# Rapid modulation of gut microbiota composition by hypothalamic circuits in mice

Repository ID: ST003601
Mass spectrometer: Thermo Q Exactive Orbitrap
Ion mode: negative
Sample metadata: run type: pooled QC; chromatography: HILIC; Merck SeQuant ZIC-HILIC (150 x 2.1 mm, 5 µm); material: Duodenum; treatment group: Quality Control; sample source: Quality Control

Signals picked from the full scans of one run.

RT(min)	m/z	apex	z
2.10	157.873	1.3e5	-
2.10	862.666	1.3e5	-
2.10	113.001	1.2e5	-
2.10	183.056	7.3e4	-
2.10	125.037	5.2e4	-
2.10	135.021	5.1e4	-
2.16	532.244	7.3e5	-
2.16	865.506	7.2e5	1
2.16	182.982	3.5e5	-
2.16	631.350	3.4e5	1
2.16	175.062	8.9e4	-
2.16	259.005	5.6e4	-
2.21	224.057	4.2e5	-
2.21	464.301	4.1e5	-
2.21	188.951	2.0e5	-
2.21	841.506	1.4e5	-
2.21	531.299	8.0e4	-
2.21	165.031	7.1e4	-
2.27	181.052	6.5e5	-
2.27	491.229	5.7e5	-
2.27	349.003	5.6e5	-
2.27	376.144	5.2e5	1
2.27	203.998	3.3e5	-
2.27	330.167	2.6e5	-
2.27	366.144	2.0e5	-
2.27	454.267	2.0e5	-
2.27	515.304	1.4e5	-
2.27	100.935	1.1e5	-
2.27	645.329	9.4e4	-
2.27	397.246	7.0e4	-
2.27	318.102	6.9e4	-
2.27	493.244	6.4e4	-
2.27	374.164	6.3e4	-
2.27	129.032	3.8e4	-
2.32	319.140	4.8e5	-
2.32	229.120	3.0e5	-
2.32	202.073	2.4e5	-
2.32	381.228	2.0e5	-
2.32	356.154	1.7e5	-
2.32	390.196	1.6e5	-
2.32	249.008	1.5e5	-
2.32	275.071	1.4e5	-
2.32	209.013	1.4e5	-
2.32	383.230	9.4e4	-
2.32	173.046	8.7e4	-
2.32	136.053	5.1e4	-
2.32	89.030	4.1e4	-
2.32	248.023	4.0e4	-
2.38	351.018	6.8e5	-
2.38	87.009	5.6e5	-
2.38	146.047	5.2e5	-
2.38	388.180	4.9e5	-
2.38	132.869	4.5e5	-
2.38	150.981	4.1e5	-
2.38	347.135	3.5e5	-
2.38	242.947	3.1e5	-
2.38	793.505	2.7e5	-
2.38	503.213	2.6e5	-
2.38	450.198	2.6e5	-
2.38	223.058	2.6e5	-
2.38	134.866	2.5e5	-
2.38	178.000	2.4e5	-
2.38	289.020	2.2e5	-
2.38	295.049	2.2e5	-
2.38	244.944	1.9e5	-
2.38	299.000	1.6e5	-
2.38	245.114	1.4e5	-
2.38	183.005	1.3e5	-
2.38	374.128	1.3e5	-
2.38	136.864	1.3e5	-
2.38	169.015	1.1e5	-
2.38	152.979	1.1e5	-
2.38	177.041	1.1e5	-
2.38	355.199	5.4e4	-
2.38	149.029	5.3e4	-
2.43	179.036	6.1e5	-
2.43	334.133	3.6e5	-
2.43	538.320	2.8e5	1
2.43	197.976	2.7e5	-
2.43	463.154	2.6e5	-
2.43	495.223	2.4e5	-
2.43	540.336	2.4e5	-
2.43	417.214	1.7e5	-
2.43	376.180	1.6e5	-
2.43	795.519	1.2e5	-
2.43	229.010	8.6e4	-
2.43	439.071	8.2e4	-
2.43	443.251	7.8e4	-
2.43	160.898	6.7e4	-
2.49	203.021	2.4e5	-
2.49	357.178	1.4e5	-
2.49	127.016	9.4e4	-
2.49	194.104	3.6e4	-
2.54	262.002	5.8e5	-
2.54	431.229	4.8e5	1
2.54	271.005	2.1e5	-
2.54	579.391	1.8e5	-
2.54	445.208	1.8e5	-
2.54	413.218	1.6e5	-
2.54	409.061	6.5e4	-
